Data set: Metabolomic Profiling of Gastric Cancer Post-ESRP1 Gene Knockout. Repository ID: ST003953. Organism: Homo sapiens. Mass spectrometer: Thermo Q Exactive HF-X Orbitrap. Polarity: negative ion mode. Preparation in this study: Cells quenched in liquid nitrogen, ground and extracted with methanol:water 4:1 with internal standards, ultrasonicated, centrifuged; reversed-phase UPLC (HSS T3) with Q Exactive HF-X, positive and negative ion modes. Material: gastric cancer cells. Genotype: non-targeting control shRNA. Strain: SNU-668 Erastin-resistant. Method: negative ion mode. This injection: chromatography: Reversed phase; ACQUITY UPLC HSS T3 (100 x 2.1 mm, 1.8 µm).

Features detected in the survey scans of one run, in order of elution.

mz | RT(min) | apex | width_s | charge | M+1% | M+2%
372.213 | 4.49 | 4.6e5 | 3 | 1 | 25 | -
80.974 | 4.49 | 3.2e6 | 2 | - | - | -
110.925 | 4.49 | 2.4e6 | 3 | - | - | -
82.971 | 4.50 | 1.4e6 | 5 | - | - | -
108.901 | 4.50 | 9.9e5 | 7 | - | - | -
197.097 | 4.50 | 5.5e5 | 3 | - | - | -
96.959 | 4.51 | 1.8e6 | 5 | - | - | -
275.104 | 4.51 | 8.3e5 | 3 | - | - | -
120.954 | 4.53 | 1.7e6 | 9 | - | - | -
91.019 | 4.53 | 7.9e5 | 2 | - | - | -
197.858 | 4.54 | 3.2e5 | 23 | - | - | -
89.039 | 4.54 | 3.1e5 | 16 | - | - | -
227.038 | 4.54 | 5.4e5 | 4 | - | - | -
131.983 | 4.55 | 2.8e5 | 68 | - | - | -
130.983 | 4.55 | 1.5e6 | 11 | - | - | -
80.974 | 4.55 | 3.5e6 | 3 | - | - | -
110.925 | 4.56 | 2.6e6 | 2 | - | - | -
120.954 | 4.56 | 1.7e6 | 6 | - | - | -
80.974 | 4.58 | 3.2e6 | 2 | - | - | -
300.193 | 4.58 | 3.6e5 | 3 | - | - | -
186.113 | 4.58 | 1.5e6 | 3 | - | - | -
392.146 | 4.58 | 2.8e5 | 3 | - | - | -
108.901 | 4.59 | 9.5e5 | 6 | - | - | -
177.844 | 4.59 | 8.8e5 | 136 | - | - | -
206.972 | 4.59 | 4.0e5 | 6 | - | - | -
110.925 | 4.59 | 2.5e6 | 2 | - | - | -
111.019 | 4.59 | 1.6e6 | 15 | - | - | -
96.959 | 4.60 | 1.8e6 | 2 | - | - | -
110.925 | 4.61 | 2.5e6 | 1 | - | - | -
82.971 | 4.61 | 1.5e6 | 4 | - | - | -
197.754 | 4.61 | 2.8e5 | 3 | - | - | -
108.901 | 4.62 | 9.9e5 | 7 | - | - | -
287.143 | 4.62 | 6.0e5 | 3 | - | - | -
358.198 | 4.62 | 4.3e5 | 3 | - | - | -
197.861 | 4.62 | 2.9e5 | 7 | - | - | -
514.323 | 4.63 | 3.7e6 | 3 | 1 | 33 | 5
451.328 | 4.63 | 8.4e5 | 3 | 1 | 33 | -
277.155 | 4.63 | 6.2e5 | 3 | - | - | -
444.246 | 4.64 | 2.8e5 | 3 | - | - | -
82.971 | 4.64 | 1.5e6 | 3 | - | - | -
209.045 | 4.64 | 4.3e5 | 5 | - | - | -
112.985 | 4.65 | 3.6e6 | 4 | - | - | -
122.893 | 4.65 | 8.0e5 | 101 | - | - | -
110.925 | 4.65 | 2.6e6 | 5 | - | - | -
131.889 | 4.65 | 8.1e5 | 31 | - | - | -
165.055 | 4.66 | 2.2e6 | 4 | 1 | 12 | -
119.946 | 4.67 | 1.5e6 | 20 | - | - | -
570.798 | 4.69 | 1.0e6 | 2 | 2 | 60 | -
112.984 | 4.69 | 3.4e6 | 1 | - | - | -
211.113 | 4.69 | 1.4e6 | 3 | 1 | 14 | -
90.987 | 4.69 | 8.4e5 | 15 | - | - | -
111.019 | 4.70 | 1.6e6 | 2 | - | - | -
82.971 | 4.70 | 1.6e6 | 4 | - | - | -
979.370 | 4.70 | 2.9e5 | 3 | 1 | 58 | -
80.974 | 4.71 | 3.7e6 | 7 | - | - | -
372.213 | 4.71 | 3.8e5 | 2 | - | - | -
112.985 | 4.72 | 3.4e6 | 2 | - | - | -
96.959 | 4.72 | 1.5e6 | 4 | - | - | -
967.883 | 4.72 | 7.3e5 | 6 | 2 | 89 | -
89.039 | 4.72 | 3.1e5 | 15 | - | - | -
171.831 | 4.73 | 3.4e5 | 32 | - | - | -
110.925 | 4.73 | 2.7e6 | 2 | - | - | -
358.198 | 4.74 | 2.0e6 | 3 | 1 | 20 | -
104.953 | 4.75 | 9.7e5 | 36 | - | - | -
82.971 | 4.75 | 1.7e6 | 3 | - | - | -
110.925 | 4.77 | 2.6e6 | 2 | - | - | -
731.346 | 4.77 | 3.6e5 | 3 | - | - | -
108.901 | 4.77 | 1.1e6 | 4 | - | - | -
209.833 | 4.78 | 2.9e6 | 133 | - | - | -
112.985 | 4.78 | 3.7e6 | 3 | - | - | -
94.924 | 4.78 | 3.6e6 | 12 | - | - | -
91.006 | 4.78 | 3.4e5 | 3 | - | - | -
90.987 | 4.79 | 7.6e5 | 14 | - | - | -
91.019 | 4.79 | 7.9e5 | 6 | - | - | -
172.842 | 4.79 | 4.7e5 | 76 | - | - | -
818.324 | 4.80 | 4.5e5 | 2 | 1 | 55 | -
112.985 | 4.80 | 3.6e6 | 2 | - | - | -
111.019 | 4.80 | 1.6e6 | 11 | 1 | 7 | -
102.956 | 4.81 | 2.7e6 | 35 | - | - | -
108.901 | 4.82 | 1.2e6 | 5 | - | - | -
161.849 | 4.82 | 4.2e5 | 114 | - | - | -
120.954 | 4.83 | 1.8e6 | 5 | - | - | -
203.844 | 4.83 | 6.9e5 | 130 | - | - | -
112.985 | 4.84 | 3.4e6 | 1 | - | - | -
110.925 | 4.85 | 2.8e6 | 7 | - | - | -
96.959 | 4.86 | 1.6e6 | 49 | - | - | -
129.892 | 4.86 | 1.0e6 | 30 | - | - | -
94.924 | 4.86 | 3.4e6 | 5 | - | - | -
226.965 | 4.86 | 9.2e5 | 146 | - | - | -
90.986 | 4.86 | 8.0e5 | 1 | - | - | -
298.028 | 4.86 | 2.8e5 | 2 | - | - | -
745.293 | 4.87 | 3.8e5 | 5 | 2 | 86 | -
260.067 | 4.87 | 3.2e5 | 3 | - | - | -
500.272 | 4.89 | 3.2e5 | 3 | - | - | -
173.081 | 4.89 | 1.3e6 | 3 | 1 | 11 | -
112.985 | 4.90 | 3.5e6 | 2 | - | - | -
204.066 | 4.91 | 4.7e5 | 3 | - | - | -
110.925 | 4.92 | 2.9e6 | 3 | - | - | -
129.892 | 4.92 | 1.0e6 | 6 | - | - | -
358.198 | 4.94 | 1.1e6 | 3 | 1 | 20 | -
181.838 | 4.94 | 3.2e5 | 103 | - | - | -
91.018 | 4.95 | 7.9e5 | 5 | - | - | -
119.946 | 4.96 | 1.6e6 | 16 | - | - | -
197.858 | 4.96 | 3.3e5 | 16 | - | - | -
258.819 | 4.96 | 3.1e5 | 6 | - | - | -
195.861 | 4.96 | 3.0e5 | 14 | - | - | -
112.985 | 4.96 | 3.5e6 | 4 | - | - | -
259.816 | 4.96 | 9.4e5 | 139 | - | - | -
82.971 | 4.97 | 1.7e6 | 13 | - | - | -
110.925 | 4.97 | 3.1e6 | 3 | - | - | -
120.954 | 4.99 | 1.9e6 | 14 | - | - | -
110.925 | 5.01 | 3.2e6 | 3 | - | - | -
255.822 | 5.01 | 2.5e6 | 139 | - | - | -
720.354 | 5.01 | 3.1e5 | 2 | 2 | 60 | -
693.772 | 5.01 | 6.1e5 | 3 | 2 | 80 | -
91.006 | 5.02 | 3.6e5 | 1 | - | - | -
600.388 | 5.03 | 4.8e5 | 3 | 1 | 31 | -
110.925 | 5.03 | 3.2e6 | 2 | - | - | -
156.895 | 5.05 | 4.1e5 | 130 | - | - | -
392.182 | 5.06 | 2.8e5 | 3 | - | - | -
111.019 | 5.09 | 1.7e6 | 19 | - | - | -
751.285 | 5.10 | 4.7e5 | 3 | 2 | 80 | -
101.023 | 5.10 | 5.8e5 | 63 | - | - | -
112.985 | 5.11 | 3.5e6 | 3 | - | - | -
130.983 | 5.11 | 1.5e6 | 10 | - | - | -
119.946 | 5.12 | 1.6e6 | 10 | - | - | -
307.112 | 5.13 | 2.5e6 | 9 | 1 | 19 | 7
130.086 | 5.13 | 2.0e6 | 42 | - | - | -
247.082 | 5.13 | 7.8e5 | 3 | - | - | -
102.956 | 5.14 | 2.6e6 | 21 | - | - | -
275.104 | 5.14 | 5.7e5 | 3 | - | - | -
162.876 | 5.15 | 3.1e5 | 22 | - | - | -
110.925 | 5.15 | 3.5e6 | 8 | - | - | -
120.954 | 5.16 | 2.1e6 | 7 | - | - | -
144.869 | 5.16 | 3.2e5 | 16 | - | - | -
257.819 | 5.17 | 2.6e6 | 139 | - | - | -
392.182 | 5.17 | 4.2e5 | 3 | - | - | -
144.044 | 5.17 | 3.8e5 | 4 | - | - | -
116.927 | 5.17 | 1.9e6 | 4 | - | - | -
108.901 | 5.17 | 1.4e6 | 18 | - | - | -
311.974 | 5.17 | 3.1e5 | 3 | - | - | -
320.888 | 5.17 | 3.0e5 | 9 | - | - | -
162.799 | 5.18 | 3.1e5 | 42 | - | - | -
409.047 | 5.18 | 2.8e5 | 3 | - | - | -
229.134 | 5.19 | 7.5e5 | 6 | - | - | -
112.985 | 5.19 | 3.6e6 | 4 | - | - | -
116.071 | 5.19 | 7.2e5 | 274 | - | - | -
197.859 | 5.21 | 3.3e5 | 13 | - | - | -
557.329 | 5.22 | 1.1e6 | 3 | 1 | 29 | -
116.927 | 5.23 | 2.1e6 | 32 | - | - | -
102.956 | 5.23 | 2.9e6 | 17 | - | - | -
167.836 | 5.24 | 5.4e5 | 52 | - | - | -
202.090 | 5.24 | 4.2e5 | 4 | - | - | -
120.954 | 5.25 | 2.0e6 | 3 | - | - | -
130.086 | 5.28 | 2.0e6 | 21 | - | - | -
301.159 | 5.28 | 1.5e6 | 3 | 1 | 13 | -
104.959 | 5.28 | 6.5e5 | 57 | - | - | -
150.953 | 5.28 | 2.9e5 | 5 | - | - | -
388.936 | 5.28 | 2.8e5 | 8 | - | - | -
217.108 | 5.29 | 4.7e5 | 5 | - | - | -
150.886 | 5.29 | 4.2e5 | 39 | - | - | -
114.988 | 5.29 | 5.5e5 | 104 | - | - | -
197.754 | 5.30 | 2.8e5 | 12 | - | - | -
168.948 | 5.30 | 5.8e5 | 36 | - | - | -
237.076 | 5.31 | 5.5e5 | 3 | - | - | -
211.830 | 5.31 | 4.1e5 | 123 | - | - | -
927.478 | 5.31 | 3.1e5 | 3 | 1 | 42 | -
120.954 | 5.32 | 2.1e6 | 3 | - | - | -
130.983 | 5.32 | 1.5e6 | 9 | - | - | -
150.953 | 5.33 | 2.9e5 | 6 | - | - | -
137.944 | 5.34 | 5.7e5 | 43 | - | - | -
112.985 | 5.34 | 3.1e6 | 2 | - | - | -
108.901 | 5.35 | 1.5e6 | 10 | - | - | -
160.879 | 5.36 | 3.4e5 | 27 | - | - | -
111.019 | 5.37 | 1.7e6 | 6 | - | - | -
264.181 | 5.38 | 3.0e5 | 3 | - | - | -
112.985 | 5.40 | 3.5e6 | 2 | - | - | -
104.953 | 5.40 | 1.1e6 | 24 | - | - | -
134.894 | 5.42 | 2.3e6 | 64 | - | - | -
925.923 | 5.42 | 4.5e5 | 3 | 2 | 76 | -
253.827 | 5.43 | 3.6e5 | 30 | - | - | -
197.755 | 5.43 | 3.3e5 | 23 | - | - | -
163.846 | 5.44 | 3.8e5 | 120 | - | - | -
112.985 | 5.44 | 3.6e6 | 3 | - | - | -
150.953 | 5.45 | 3.0e5 | 7 | - | - | -
112.922 | 5.46 | 3.0e6 | 65 | - | - | -
174.839 | 5.46 | 5.0e5 | 74 | - | - | -
1015.462 | 5.46 | 2.8e5 | 3 | - | - | -
162.876 | 5.47 | 3.1e5 | 23 | - | - | -
572.253 | 5.47 | 8.3e5 | 3 | 2 | 45 | -
120.954 | 5.48 | 2.2e6 | 4 | - | - | -
130.086 | 5.50 | 1.7e6 | 2 | - | - | -
211.953 | 5.50 | 5.5e5 | 23 | - | - | -
160.982 | 5.50 | 4.5e5 | 24 | - | - | -
149.952 | 5.50 | 3.8e5 | 63 | - | - | -
89.038 | 5.50 | 3.3e5 | 22 | - | - | -
226.027 | 5.51 | 8.6e5 | 3 | - | - | -
241.054 | 5.51 | 7.9e5 | 4 | - | - | -
146.866 | 5.51 | 3.0e5 | 48 | - | - | -
228.024 | 5.51 | 2.9e5 | 3 | - | - | -
196.943 | 5.52 | 3.8e5 | 10 | - | - | -
172.830 | 5.52 | 4.0e5 | 46 | - | - | -
772.336 | 5.54 | 6.5e5 | 3 | 1 | 46 | -
102.956 | 5.54 | 2.8e6 | 6 | - | - | -
620.333 | 5.54 | 3.2e5 | 2 | - | - | -
211.946 | 5.55 | 3.4e6 | 30 | - | - | -
272.889 | 5.55 | 9.0e5 | 30 | - | - | -
154.868 | 5.55 | 4.6e5 | 61 | - | - | -
154.898 | 5.55 | 5.7e5 | 76 | - | - | -
263.857 | 5.55 | 4.4e5 | 18 | - | - | -
112.985 | 5.56 | 3.6e6 | 3 | - | - | -
162.878 | 5.56 | 3.2e5 | 3 | - | - | -
337.122 | 5.56 | 2.8e5 | 3 | - | - | -
91.019 | 5.57 | 8.4e5 | 60 | - | - | -
169.833 | 5.57 | 6.5e5 | 110 | - | - | -
102.956 | 5.57 | 2.8e6 | 2 | - | - | -
184.934 | 5.57 | 3.8e5 | 22 | - | - | -
262.861 | 5.57 | 2.9e5 | 7 | - | - | -
182.976 | 5.58 | 3.3e5 | 18 | - | - | -
298.907 | 5.59 | 6.3e5 | 27 | - | - | -
253.922 | 5.59 | 4.9e5 | 37 | - | - | -
949.452 | 5.59 | 2.9e5 | 4 | 2 | 85 | -
261.860 | 5.60 | 9.0e5 | 25 | - | - | -
182.882 | 5.60 | 2.9e5 | 24 | - | - | -
210.949 | 5.60 | 3.2e6 | 27 | - | - | -
259.862 | 5.60 | 8.1e5 | 27 | - | - | -
91.006 | 5.60 | 3.3e5 | 5 | - | - | -
150.953 | 5.60 | 3.2e5 | 14 | - | - | -
321.202 | 5.61 | 7.3e5 | 3 | - | - | -
258.893 | 5.61 | 5.8e5 | 41 | - | - | -
148.981 | 5.61 | 3.2e5 | 29 | - | - | -
240.043 | 5.62 | 3.3e6 | 3 | 1 | 12 | 33
247.867 | 5.62 | 7.8e5 | 34 | - | - | -
379.908 | 5.62 | 3.0e5 | 10 | - | - | -
251.925 | 5.62 | 6.6e5 | 53 | - | - | -
114.988 | 5.62 | 6.2e5 | 21 | - | - | -
133.886 | 5.62 | 6.1e5 | 32 | - | - | -
152.883 | 5.62 | 4.4e5 | 41 | - | - | -
189.113 | 5.63 | 4.2e5 | 3 | - | - | -
106.956 | 5.63 | 3.8e5 | 30 | - | - | -
330.917 | 5.63 | 3.6e5 | 9 | - | - | -
138.949 | 5.63 | 3.3e5 | 46 | - | - | -
120.954 | 5.64 | 2.3e6 | 10 | 1 | 16 | -
296.910 | 5.64 | 1.0e6 | 24 | 1 | 31 | -
228.900 | 5.64 | 5.1e5 | 20 | - | - | -
236.932 | 5.64 | 4.5e5 | 42 | - | - | -
112.922 | 5.64 | 3.6e6 | 29 | - | - | -
224.812 | 5.64 | 8.8e5 | 29 | - | - | -
283.914 | 5.64 | 8.7e5 | 57 | - | - | -
253.902 | 5.65 | 3.2e6 | 58 | - | - | -
238.835 | 5.65 | 6.5e5 | 22 | - | - | -
271.888 | 5.66 | 3.4e6 | 42 | - | - | -
216.937 | 5.66 | 2.2e6 | 79 | - | - | -
114.919 | 5.66 | 8.6e5 | 40 | - | - | -
294.796 | 5.66 | 3.6e5 | 9 | - | - | -
360.847 | 5.66 | 3.2e5 | 10 | - | - | -
227.904 | 5.66 | 3.1e5 | 15 | - | - | -
270.892 | 5.66 | 1.2e6 | 33 | - | - | -
224.906 | 5.66 | 1.1e6 | 51 | - | - | -
122.951 | 5.66 | 1.0e6 | 106 | - | - | -
111.926 | 5.66 | 7.1e5 | 53 | - | - | -
113.923 | 5.66 | 5.8e5 | 25 | - | - | -
168.835 | 5.66 | 5.0e5 | 24 | - | - | -
369.879 | 5.66 | 3.4e5 | 26 | - | - | -
225.907 | 5.66 | 3.2e5 | 9 | - | - | -
348.821 | 5.66 | 3.0e5 | 13 | - | - | -
245.870 | 5.67 | 1.9e6 | 25 | - | - | -
243.873 | 5.67 | 1.7e6 | 44 | - | - | -
366.881 | 5.67 | 9.4e5 | 25 | - | - | -
92.959 | 5.67 | 5.8e5 | 24 | - | - | -
358.850 | 5.67 | 4.5e5 | 25 | - | - | -
322.885 | 5.67 | 3.7e5 | 19 | - | - | -
140.885 | 5.67 | 2.9e5 | 26 | - | - | -
130.086 | 5.67 | 1.8e6 | 15 | - | - | -
130.983 | 5.67 | 1.7e6 | 14 | - | - | -
152.943 | 5.67 | 1.2e6 | 93 | - | - | -
226.903 | 5.67 | 1.0e6 | 66 | - | - | -
144.912 | 5.67 | 5.5e5 | 33 | - | - | -
222.814 | 5.67 | 5.0e5 | 21 | - | - | -
403.929 | 5.67 | 3.8e5 | 8 | - | - | -
132.867 | 5.68 | 1.9e6 | 23 | - | - | -
248.864 | 5.68 | 8.7e5 | 48 | - | - | -
170.832 | 5.68 | 7.3e5 | 31 | - | - | -
169.934 | 5.68 | 4.9e5 | 12 | - | - | -
377.911 | 5.68 | 4.4e5 | 21 | - | - | -
367.882 | 5.68 | 4.2e5 | 18 | - | - | -
96.959 | 5.68 | 1.1e6 | 14 | - | - | -
257.896 | 5.68 | 6.8e5 | 37 | - | - | -
356.852 | 5.68 | 4.0e5 | 15 | 1 | 39 | -
193.050 | 5.68 | 3.1e5 | 3 | - | - | -
151.950 | 5.68 | 3.0e5 | 19 | - | - | -
245.139 | 5.68 | 3.0e5 | 5 | - | - | -
149.949 | 5.69 | 3.0e6 | 109 | - | - | -
274.887 | 5.69 | 2.8e5 | 17 | - | - | -
159.978 | 5.70 | 2.6e6 | 147 | - | - | -
280.921 | 5.70 | 2.2e6 | 52 | - | - | -
136.891 | 5.70 | 1.1e6 | 15 | - | - | -
368.878 | 5.70 | 8.5e5 | 35 | - | - | -
137.944 | 5.70 | 8.2e5 | 32 | - | - | -
395.897 | 5.70 | 2.8e5 | 8 | - | - | -
167.936 | 5.70 | 3.6e6 | 45 | - | - | -
187.097 | 5.70 | 3.5e6 | 3 | 1 | 12 | -
112.985 | 5.70 | 3.3e6 | 6 | - | - | -
376.910 | 5.70 | 9.7e5 | 36 | - | - | -
135.894 | 5.70 | 4.2e5 | 7 | - | - | -
261.137 | 5.70 | 3.8e5 | 9 | - | - | -
370.876 | 5.71 | 4.5e5 | 12 | - | - | -
139.941 | 5.71 | 4.1e5 | 21 | - | - | -
310.860 | 5.72 | 3.7e5 | 40 | - | - | -
245.043 | 5.72 | 3.7e5 | 3 | - | - | -
312.857 | 5.72 | 4.3e5 | 31 | - | - | -
166.940 | 5.72 | 1.1e6 | 31 | - | - | -
134.894 | 5.73 | 3.1e6 | 17 | - | - | -
104.959 | 5.73 | 8.0e5 | 38 | - | - | -
176.969 | 5.73 | 3.6e5 | 24 | - | - | -
177.965 | 5.73 | 4.5e5 | 26 | - | - | -
162.830 | 5.73 | 3.6e5 | 2 | - | - | -
375.224 | 5.74 | 6.2e5 | 8 | - | - | -
401.240 | 5.74 | 6.1e5 | 8 | - | - | -
406.198 | 5.74 | 6.0e5 | 3 | - | - | -
750.889 | 5.74 | 4.5e5 | 1 | 2 | 84 | -
1006.495 | 5.74 | 3.3e5 | 2 | - | - | -
377.221 | 5.74 | 2.9e5 | 8 | - | - | -
315.175 | 5.75 | 2.0e6 | 2 | 1 | 18 | -
699.804 | 5.75 | 9.8e5 | 2 | 2 | 73 | -
244.964 | 5.75 | 3.8e5 | 4 | - | - | -
175.968 | 5.76 | 2.6e6 | 74 | - | - | -
880.877 | 5.76 | 2.5e6 | 3 | 2 | 85 | -
274.956 | 5.76 | 1.2e6 | 24 | 1 | 19 | -
282.918 | 5.76 | 1.2e6 | 47 | - | - | -
266.924 | 5.76 | 8.5e5 | 33 | 1 | 18 | -
386.939 | 5.76 | 5.3e5 | 24 | - | - | -
891.864 | 5.76 | 4.5e5 | 2 | 2 | 114 | -
289.949 | 5.77 | 2.8e6 | 55 | 1 | 30 | 32
378.907 | 5.77 | 6.6e5 | 25 | - | - | -
487.305 | 5.77 | 1.9e6 | 8 | 1 | 35 | 36
234.935 | 5.77 | 6.6e5 | 52 | 1 | 25 | -
162.832 | 5.77 | 2.8e5 | 2 | - | - | -
374.221 | 5.77 | 3.0e6 | 9 | - | - | -
273.960 | 5.77 | 1.4e6 | 12 | 1 | 10 | 17
376.218 | 5.77 | 1.1e6 | 8 | - | - | -
514.323 | 5.77 | 6.0e5 | 9 | - | - | -
264.934 | 5.77 | 3.4e5 | 5 | - | - | -
629.231 | 5.77 | 3.1e5 | 1 | 2 | 70 | -
610.253 | 5.78 | 2.7e6 | 2 | 2 | 74 | -
111.019 | 5.78 | 1.8e6 | 19 | - | - | -
621.243 | 5.78 | 7.9e5 | 2 | 2 | 66 | -
590.262 | 5.78 | 7.6e5 | 3 | 2 | 61 | -
639.226 | 5.78 | 4.6e5 | 2 | 2 | 80 | -
243.123 | 5.78 | 3.6e5 | 8 | - | - | -
145.086 | 5.78 | 1.0e6 | 2 | - | - | -
102.956 | 5.79 | 2.6e6 | 2 | - | - | -
409.209 | 5.80 | 3.0e5 | 3 | - | - | -
162.801 | 5.81 | 1.0e6 | 20 | - | - | -
96.968 | 5.81 | 9.7e5 | 19 | - | - | -
170.870 | 5.81 | 9.3e5 | 25 | - | - | -
90.986 | 5.81 | 8.9e5 | 32 | - | - | -
172.867 | 5.81 | 6.1e5 | 9 | - | - | -
816.829 | 5.81 | 5.9e5 | 3 | 2 | 91 | -
190.928 | 5.81 | 5.5e5 | 6 | - | - | -
542.245 | 5.81 | 5.2e5 | 3 | - | - | -
393.900 | 5.81 | 4.2e5 | 4 | - | - | -
207.909 | 5.81 | 3.3e5 | 10 | - | - | -
727.835 | 5.81 | 2.9e5 | 2 | - | - | -
166.832 | 5.82 | 3.1e6 | 24 | - | - | -
302.828 | 5.82 | 5.9e5 | 9 | - | - | -
87.008 | 5.82 | 5.8e5 | 122 | - | - | -
162.830 | 5.82 | 5.0e5 | 16 | - | - | -
232.843 | 5.83 | 2.2e6 | 10 | - | - | -
218.934 | 5.83 | 1.1e6 | 67 | - | - | -
627.298 | 5.83 | 9.6e5 | 3 | 2 | 92 | -
180.899 | 5.83 | 6.8e5 | 20 | - | - | -
638.285 | 5.83 | 5.1e5 | 2 | 2 | 71 | -
135.006 | 5.83 | 3.6e5 | 3 | - | - | -
168.937 | 5.83 | 3.4e5 | 12 | - | - | -
89.008 | 5.83 | 3.0e5 | 48 | - | - | -
182.896 | 5.83 | 2.9e5 | 13 | - | - | -
139.921 | 5.83 | 3.6e6 | 66 | 1 | 9 | 66
408.206 | 5.83 | 1.1e6 | 5 | - | - | -
162.876 | 5.83 | 9.9e5 | 12 | - | - | -
162.799 | 5.83 | 8.7e5 | 8 | - | - | -
343.223 | 5.83 | 7.1e5 | 2 | - | - | -
397.113 | 5.83 | 4.5e5 | 2 | - | - | -
89.008 | 5.83 | 3.4e5 | 40 | - | - | -
274.895 | 5.83 | 3.0e5 | 4 | - | - | -
329.190 | 5.84 | 3.1e6 | 2 | 1 | 18 | -
526.164 | 5.84 | 2.0e6 | 2 | 1 | 21 | -
255.069 | 5.84 | 1.5e6 | 2 | - | - | -
126.880 | 5.84 | 5.6e5 | 9 | - | - | -
237.838 | 5.84 | 4.9e5 | 8 | - | - | -
225.812 | 5.84 | 3.7e5 | 8 | - | - | -
300.831 | 5.84 | 3.3e5 | 11 | - | - | -
131.070 | 5.84 | 3.0e5 | 30 | - | - | -
294.796 | 5.84 | 2.9e5 | 9 | - | - | -
224.812 | 5.85 | 1.3e6 | 9 | - | - | -
134.883 | 5.85 | 1.0e6 | 17 | - | - | -
238.835 | 5.85 | 8.3e5 | 8 | - | - | -
163.001 | 5.85 | 5.1e5 | 21 | - | - | -
143.915 | 5.85 | 4.8e5 | 11 | - | - | -
304.825 | 5.85 | 3.6e5 | 8 | - | - | -
